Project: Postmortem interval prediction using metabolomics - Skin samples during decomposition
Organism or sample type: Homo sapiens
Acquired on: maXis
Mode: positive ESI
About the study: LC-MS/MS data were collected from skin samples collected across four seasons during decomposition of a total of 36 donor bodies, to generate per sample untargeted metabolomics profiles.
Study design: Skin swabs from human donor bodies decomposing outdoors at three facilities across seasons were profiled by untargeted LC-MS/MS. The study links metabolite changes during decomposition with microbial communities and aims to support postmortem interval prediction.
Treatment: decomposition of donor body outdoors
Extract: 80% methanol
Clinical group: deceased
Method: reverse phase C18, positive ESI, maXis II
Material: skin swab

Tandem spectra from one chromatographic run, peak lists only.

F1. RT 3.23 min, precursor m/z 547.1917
>30%	337.1043
10-30%	233.0747 / 338.1041
<10%	181.0515 / 335.1813 / 338.0523

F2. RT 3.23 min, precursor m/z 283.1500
>30%	283.1506
10-30%	99.0487 / 129.0159 / 167.0352 / 225.0953 / 263.1393 / 281.1384
<10%	144.1150 / 153.1270 / 181.1718 / 191.1416 / 205.1279 / 207.0623 / 215.0323 / 233.0369 / 245.1191 / 249.1351 / 261.0453 / 265.2420 / 266.1721 / 268.0463 / 281.0856

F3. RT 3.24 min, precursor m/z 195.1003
>30%	195.0990
10-30%	131.0852 / 141.9803 / 172.9964 / 177.1292 / 185.0404 / 185.1157
<10%	91.0558 / 149.0998 / 167.1120

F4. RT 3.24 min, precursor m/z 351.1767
>30%	351.1781
10-30%	349.1998
<10%	171.1052 / 174.1163 / 175.1092 / 181.0657 / 182.0583 / 185.0487 / 191.0430 / 215.1476 / 237.9946 / 241.1326 / 245.1169 / 247.1335 / 255.1419 / 255.8831 / 279.1555 / 299.1393 / 333.1977 / 334.1097 / 349.1234 / 349.1662

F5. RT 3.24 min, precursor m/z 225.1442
>30%	225.1436
10-30%	99.0446 / 191.1056
<10%	85.0651 / 91.0551 / 97.0644 / 110.1040 / 123.0798 / 137.1037 / 143.1090 / 145.0230 / 149.0611 / 150.0684 / 165.0048 / 167.0945 / 183.1302 / 207.0898 / 207.1422 / 209.0387 / 209.1400 / 209.1593

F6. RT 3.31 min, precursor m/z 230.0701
>30%	77.0328 / 105.0402 / 143.0588 / 149.0607 / 150.0447 / 150.0647 / 160.9921 / 161.9940 / 173.1142 / 196.9677 / 197.0140 / 201.0100 / 201.1198 / 207.0015 / 207.0588 / 211.1359 / 212.0948 / 213.1413 / 214.9974 / 215.0204 / 225.0475
10-30%	106.0394

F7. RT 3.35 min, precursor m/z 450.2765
>30%	133.0871 / 177.1167
10-30%	89.0478 / 102.0676 / 122.0966 / 135.0955 / 185.0490 / 189.1185 / 191.0727 / 219.0852 / 221.1390 / 239.0163 / 283.1479 / 291.1106 / 346.1262 / 439.2774
<10%	177.0827 / 184.0752 / 186.1080 / 240.1242 / 332.9030 / 349.1296

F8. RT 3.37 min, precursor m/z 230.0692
>30%	125.0963 / 126.1033 / 149.0451 / 151.1032 / 160.9981 / 172.1122 / 185.1078 / 189.1110 / 190.1193 / 193.1177 / 196.1462 / 197.0072 / 212.1002 / 212.1283
10-30%	188.9245

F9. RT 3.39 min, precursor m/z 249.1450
>30%	138.0293 / 141.0923 / 149.0480 / 175.1115 / 203.0788 / 211.9349 / 221.0648 / 233.1288
10-30%	207.9391 / 221.1431 / 221.1972

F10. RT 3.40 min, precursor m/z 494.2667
>30%	104.1085 / 125.0935 / 130.0608 / 151.0325 / 160.9617 / 189.0364 / 229.0724 / 233.0800 / 248.1046 / 260.1615 / 263.1291 / 281.1334 / 281.1713 / 283.1376 / 321.0515 / 353.1097 / 353.1914 / 355.1710 / 356.1750 / 427.1220 / 459.1335 / 491.2290

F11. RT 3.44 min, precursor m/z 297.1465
>30%	145.0618 / 167.1506 / 199.0718 / 211.0360 / 212.0815 / 216.0207 / 237.0917 / 237.1576 / 238.0943 / 257.2401 / 279.1339 / 280.1353 / 295.1526 / 297.1431
10-30%	108.0897 / 172.1394 / 181.0574 / 210.1090 / 211.0747 / 242.0455 / 279.2211 / 295.1921

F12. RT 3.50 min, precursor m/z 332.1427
>30%	149.0596
10-30%	105.0340 / 123.1164 / 137.0617 / 139.0942 / 147.0819 / 148.9668 / 150.0638 / 165.0650 / 178.9893 / 181.0519 / 221.0536 / 229.0760 / 243.0831 / 247.0790 / 258.2029 / 275.1276 / 284.1048 / 313.0558 / 313.1126 / 314.1608 / 315.1039

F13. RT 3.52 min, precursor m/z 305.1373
>30%	95.0879 / 105.0324 / 121.0630 / 123.0793 / 143.0405 / 147.0908 / 152.9990 / 157.0917 / 165.0535 / 184.1025 / 229.0612 / 236.8679 / 240.0027 / 240.0331 / 241.0733 / 269.2191 / 276.2174 / 283.0529 / 283.9983 / 285.1865 / 303.0359 / 303.1158

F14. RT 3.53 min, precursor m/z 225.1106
>30%	225.1087
10-30%	127.0792 / 207.1409
<10%	99.0433 / 99.0820 / 105.0305 / 109.0604 / 109.0968 / 123.0749 / 135.0896 / 139.1086 / 160.1242 / 161.0824 / 165.0460 / 173.1332 / 180.1142 / 183.0117 / 189.0864 / 191.1247 / 209.1113 / 209.1463 / 221.1012

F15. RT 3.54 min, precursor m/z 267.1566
>30%	267.1545
10-30%	209.1217 / 249.1138 / 249.1406
<10%	105.0288 / 137.0861 / 163.1062 / 167.0734 / 173.0935 / 175.1489 / 181.0822 / 186.1237 / 223.2017 / 233.1909 / 241.0015 / 242.9535 / 248.1303 / 250.1485 / 251.1809 / 265.0769 / 265.1438 / 265.2555

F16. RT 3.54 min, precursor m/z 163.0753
>30%	163.0725
10-30%	105.0384 / 119.0897

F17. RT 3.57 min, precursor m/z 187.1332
>30%	163.1135 / 187.1295
10-30%	105.0099 / 124.1185 / 127.1062 / 145.0683 / 145.9309 / 163.0766 / 169.1264 / 181.1207
<10%	129.0917

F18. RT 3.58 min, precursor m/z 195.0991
>30%	107.0548 / 107.0883 / 119.0847 / 136.0830 / 159.0811 / 162.0433 / 169.1028 / 177.1299
10-30%	86.0046

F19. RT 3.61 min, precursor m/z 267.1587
>30%	105.0337 / 123.0450 / 147.1044 / 160.0654 / 169.1147 / 183.0932 / 204.0316 / 205.0214 / 206.0832 / 207.1355 / 227.1402 / 231.0550 / 243.0493 / 249.1348 / 250.1750
10-30%	175.1453 / 265.1285

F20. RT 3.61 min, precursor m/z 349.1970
>30%	349.1976
10-30%	135.0817 / 347.1735
<10%	125.0964 / 138.1347 / 144.0867 / 211.0664 / 238.1070 / 246.1586 / 249.1213 / 251.0794 / 257.1969 / 261.8595 / 263.1695 / 269.1541 / 274.9791 / 277.2261 / 293.1563 / 297.8798 / 311.2032 / 331.1990 / 345.0608

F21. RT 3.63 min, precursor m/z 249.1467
>30%	249.1431
<10%	125.0911 / 161.0612 / 171.1107 / 213.9838 / 226.0887

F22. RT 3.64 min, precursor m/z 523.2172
>30%	523.2139
10-30%	169.0425 / 321.2023 / 337.0869 / 365.1058 / 365.1502 / 489.1877 / 507.3448 / 521.2123 / 521.2477 / 521.3186
<10%	147.0946 / 177.9930 / 185.0016 / 195.0748 / 195.1324 / 197.0105 / 211.0475 / 265.0789 / 305.1042 / 339.1041 / 453.9276

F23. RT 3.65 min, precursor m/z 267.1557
>30%	267.1557
<10%	85.0647 / 95.0555 / 99.0821 / 105.0371 / 139.0733 / 181.0880 / 197.0482 / 197.1194 / 212.9956 / 213.2731 / 224.0511 / 231.1322 / 233.1489 / 233.1741 / 249.1129 / 249.1557 / 265.1580

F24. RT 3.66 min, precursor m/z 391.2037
>30%	389.2481 / 391.2094
10-30%	233.0739 / 237.1529 / 245.1297 / 252.0563 / 357.2287 / 373.2087 / 374.1961 / 389.1169 / 389.1452 / 389.1890
<10%	149.0973 / 160.0455 / 184.0786 / 187.0364 / 217.1007 / 252.1835 / 283.1561 / 315.1704 / 331.1226 / 375.2661

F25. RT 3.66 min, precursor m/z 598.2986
>30%	184.0726 / 315.1033 / 337.1160 / 598.3052
10-30%	164.0743 / 223.1340 / 283.1431 / 285.1241 / 297.1502 / 309.1454 / 337.0881 / 341.0879 / 341.1371 / 352.2224 / 365.1353 / 387.1390 / 389.1650 / 413.2112 / 498.2442 / 595.3290 / 596.3001 / 596.3622

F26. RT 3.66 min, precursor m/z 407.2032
>30%	407.2054
10-30%	111.0743 / 123.0821 / 192.1439 / 229.1171 / 233.0709 / 251.1293 / 341.1122 / 363.1992 / 405.1292 / 405.1913
<10%	109.0693 / 112.0865 / 204.1194 / 211.1007 / 215.0344 / 216.0366 / 293.1284 / 325.1687 / 331.1849 / 337.0909 / 357.2109

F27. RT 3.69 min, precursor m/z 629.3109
>30%	107.0494 / 133.0627 / 297.1472 / 315.1587
10-30%	149.0547 / 177.0916 / 191.1056 / 277.1156 / 298.1418 / 316.1669
<10%	95.0804 / 165.0934 / 177.0342 / 251.0946 / 259.1056 / 296.1055 / 299.1528 / 314.1440 / 317.1725 / 337.0880 / 391.2343 / 395.1596

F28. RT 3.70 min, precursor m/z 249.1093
>30%	249.1063
10-30%	94.0394 / 165.0343 / 199.2226 / 221.1830
<10%	154.8342 / 161.1010 / 173.0784 / 207.1034 / 221.2210

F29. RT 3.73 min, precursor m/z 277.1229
>30%	155.1072 / 192.1161 / 194.1338 / 229.0739 / 262.0929 / 277.1203
10-30%	91.0556 / 123.0425 / 131.0521 / 163.0788 / 164.0795 / 179.0739 / 217.0900 / 231.0638 / 231.1189 / 233.1389 / 235.0994 / 243.1733 / 247.0621 / 249.1144 / 259.1325 / 275.1293

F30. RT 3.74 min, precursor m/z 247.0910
>30%	247.0947
<10%	105.0304 / 123.0941 / 124.0860 / 173.1148 / 197.0336 / 205.0819 / 211.1266 / 213.0735 / 218.0944 / 219.1342 / 221.1027 / 229.0697 / 229.1318 / 231.1627 / 245.1309

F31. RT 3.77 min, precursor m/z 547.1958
>30%	337.1045
10-30%	233.0765 / 338.1104
<10%	335.1873

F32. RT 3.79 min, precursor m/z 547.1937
>30%	337.1029
10-30%	233.0795 / 338.1067

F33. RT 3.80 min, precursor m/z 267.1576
>30%	267.1559
10-30%	251.1704
<10%	127.0744 / 146.0461 / 147.1189 / 166.0339 / 175.1097 / 187.0929 / 191.1086 / 205.1909 / 207.1068 / 207.1463 / 213.1670 / 215.0262 / 223.1543 / 234.1027 / 239.0017 / 249.1294 / 249.1494 / 250.1499 / 263.0496 / 265.1710

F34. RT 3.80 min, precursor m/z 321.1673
>30%	141.0921 / 175.0302 / 179.1163 / 180.0953 / 189.0474 / 191.1070 / 203.0686 / 204.1463 / 261.1161 / 274.0339 / 319.1479 / 319.2264 / 319.2517
10-30%	145.0802 / 203.0242 / 204.0554 / 204.0790 / 209.0424 / 231.0974 / 285.0780 / 313.0984
<10%	231.2509

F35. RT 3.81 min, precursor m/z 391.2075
>30%	233.0810 / 389.1493 / 389.1973 / 391.2033
10-30%	91.0481 / 107.0836 / 131.0984 / 149.0152 / 158.9918 / 177.0624 / 228.0350 / 265.1469 / 275.2017 / 313.0776 / 317.1194 / 329.1654 / 347.1913 / 351.3668 / 375.1013 / 375.1846 / 389.1048 / 389.2814

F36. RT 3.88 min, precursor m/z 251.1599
>30%	251.1626
10-30%	191.1096
<10%	88.1126 / 95.0808 / 133.1060 / 135.1202 / 155.0960 / 166.0963 / 192.1145 / 199.0075 / 206.0721 / 219.0323 / 235.0613 / 247.0847

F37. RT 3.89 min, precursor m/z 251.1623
>30%	105.0396 / 126.1248 / 167.0785 / 191.1137 / 193.0298 / 193.1215 / 204.1097 / 216.1393 / 217.1303 / 233.1514

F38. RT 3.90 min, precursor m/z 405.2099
>30%	109.0941 / 119.0367 / 139.0811 / 149.0574 / 171.1088 / 199.0927 / 227.0700 / 227.0947 / 227.1343 / 231.1241 / 233.0828 / 245.1421 / 269.0916 / 345.1366 / 369.1974 / 387.2067 / 388.2145 / 403.1770
10-30%	175.0889 / 189.1181 / 350.1735 / 381.0532

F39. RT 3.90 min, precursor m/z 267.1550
>30%	267.1586
10-30%	95.0880 / 149.0859 / 167.1026 / 176.0748 / 191.1145 / 239.1096 / 248.2313 / 249.1463
<10%	95.0500 / 99.0394 / 166.0836 / 226.1463 / 231.1403 / 243.0787 / 249.1248 / 251.1588 / 265.1302 / 265.2596

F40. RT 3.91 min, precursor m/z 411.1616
>30%	411.1628
10-30%	291.1150 / 351.1452
<10%	106.0786 / 108.0760 / 131.0742 / 131.0889 / 149.0935 / 151.1110 / 153.0890 / 161.0900 / 207.0880 / 231.0941 / 246.1509 / 247.1739 / 249.1087 / 303.1613 / 375.2129 / 395.2445 / 399.1465 / 409.2058 / 409.2484

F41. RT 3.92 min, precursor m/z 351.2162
>30%	351.2114
10-30%	349.1558 / 349.2022
<10%	89.0573 / 94.0764 / 149.1258 / 177.0742 / 192.0355 / 212.1367 / 221.1097 / 233.0245 / 234.1231 / 235.1164 / 260.1990 / 277.0718 / 293.1237 / 293.1472 / 295.1186 / 309.1837 / 327.1318 / 327.1958 / 333.1856

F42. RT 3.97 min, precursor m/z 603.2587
>30%	365.1355
10-30%	261.1105 / 366.1392
<10%	167.1067 / 213.0947 / 289.1596 / 337.0983 / 367.1458 / 367.2075

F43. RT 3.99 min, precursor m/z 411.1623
>30%	411.1658
10-30%	230.1190 / 237.1758 / 291.1154 / 360.1887 / 409.2609
<10%	111.0799 / 123.0269 / 127.1056 / 143.0800 / 167.1116 / 174.1768 / 181.0574 / 223.1054 / 227.1316 / 243.1735 / 305.1659 / 347.2497 / 351.1501 / 351.1656 / 409.1557 / 409.2088

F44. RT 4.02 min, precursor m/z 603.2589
>30%	365.1366
10-30%	261.1072 / 366.1364
<10%	365.0682 / 367.1395

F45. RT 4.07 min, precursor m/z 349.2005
>30%	349.1985
<10%	95.0823 / 101.0599 / 112.0738 / 119.0776 / 149.0658 / 151.1025 / 154.9047 / 166.0516 / 182.0437 / 193.0780 / 231.0976 / 245.0746 / 247.0867 / 274.1745 / 277.0611 / 291.0667 / 291.1234 / 308.1815 / 315.1174 / 319.0845 / 331.1925

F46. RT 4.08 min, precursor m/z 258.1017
>30%	160.9902 / 197.0117 / 215.0197 / 240.1180
10-30%	87.0523 / 95.0873 / 105.0329 / 106.0263 / 133.0160 / 147.0855 / 160.9616 / 163.0812 / 164.0690 / 175.0137 / 178.9977 / 184.1406 / 214.9616 / 216.0267 / 217.0255 / 217.0702 / 234.1168 / 242.0803

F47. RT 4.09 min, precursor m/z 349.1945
>30%	349.1967
10-30%	124.0638 / 161.0971 / 284.0349 / 347.2017
<10%	107.0818 / 163.0671 / 165.0927 / 197.1082 / 207.1408 / 215.0263 / 251.1061 / 263.0810 / 289.1133 / 291.1441 / 293.1546 / 301.0931 / 313.1678 / 319.0739 / 329.2377 / 331.1987 / 333.2119

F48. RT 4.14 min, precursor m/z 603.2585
>30%	261.1083 / 365.1332
10-30%	366.1371
<10%	262.1099 / 363.1795 / 367.2119

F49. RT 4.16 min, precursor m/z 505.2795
>30%	261.1033 / 267.1572
10-30%	262.1112 / 265.1374 / 268.1671
<10%	125.0943 / 177.0964 / 195.1394 / 245.1405 / 259.0910 / 268.0948 / 293.1360 / 293.1590 / 297.1360 / 305.1759 / 443.1967 / 469.2105 / 487.2458 / 488.2634 / 489.2646 / 503.2552 / 503.2760

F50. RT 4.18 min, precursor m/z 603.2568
>30%	365.1349
10-30%	261.1101 / 366.1343
<10%	259.0840 / 262.1193 / 367.1418

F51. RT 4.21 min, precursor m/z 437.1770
>30%	435.1700 / 435.2289 / 435.2726 / 437.1711
10-30%	263.1279 / 377.1681
<10%	157.0923 / 175.1163 / 176.1185 / 233.1039 / 241.1457 / 265.0471 / 269.0384 / 274.9548 / 314.1363 / 319.1433 / 325.2173 / 335.1856 / 417.2414 / 417.2839 / 419.2764 / 435.0372

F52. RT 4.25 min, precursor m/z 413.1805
>30%	149.0596 / 203.0917 / 235.1314 / 247.1170 / 307.1312
10-30%	113.0601 / 114.0699 / 117.0725 / 151.0621 / 159.0699 / 173.0654 / 189.1083 / 193.0874 / 295.1475 / 351.1376 / 355.1210 / 387.2965 / 393.2115 / 394.2082 / 395.2471 / 411.1889 / 411.2443

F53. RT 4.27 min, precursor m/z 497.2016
>30%	259.0946 / 261.1086
10-30%	260.0983 / 497.1943
<10%	259.0414 / 262.1100 / 437.1636

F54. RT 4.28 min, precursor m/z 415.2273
>30%	261.1102 / 415.2293
10-30%	189.1174
<10%	125.0866 / 125.1000 / 149.0582 / 165.1288 / 175.1151 / 189.0882 / 209.1133 / 211.1139 / 227.1170 / 233.0719 / 235.1118 / 235.1382 / 259.0818 / 259.1007 / 262.0756 / 262.1044 / 367.1095 / 397.1969 / 398.2175

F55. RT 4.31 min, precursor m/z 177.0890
>30%	177.0902
<10%	176.0997 / 177.0327 / 177.1465

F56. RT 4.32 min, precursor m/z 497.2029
>30%	261.1090 / 497.1994
10-30%	259.0956
<10%	175.1131 / 262.1163 / 317.1330 / 377.1582 / 378.1490 / 437.1796 / 495.1888 / 495.2313

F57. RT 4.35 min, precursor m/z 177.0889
>30%	177.0852
<10%	107.6723

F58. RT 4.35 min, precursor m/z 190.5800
>30%	107.0453 / 147.0665 / 170.0708 / 179.0696 / 188.0770
10-30%	95.0813 / 106.9757 / 108.0515 / 133.0636 / 164.0310 / 168.9594 / 170.0458
<10%	161.1639

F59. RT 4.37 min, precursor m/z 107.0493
>30%	107.0484
10-30%	79.0464

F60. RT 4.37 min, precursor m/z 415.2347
>30%	189.1182 / 235.1316 / 261.1161 / 415.2330
10-30%	97.1026 / 117.0650 / 157.0845 / 175.0947 / 191.1494 / 211.1548 / 227.1315 / 228.1392 / 240.0634 / 250.1910 / 257.1172 / 262.0860 / 285.1332 / 303.2361 / 345.1960 / 363.1400 / 377.1917 / 413.1862
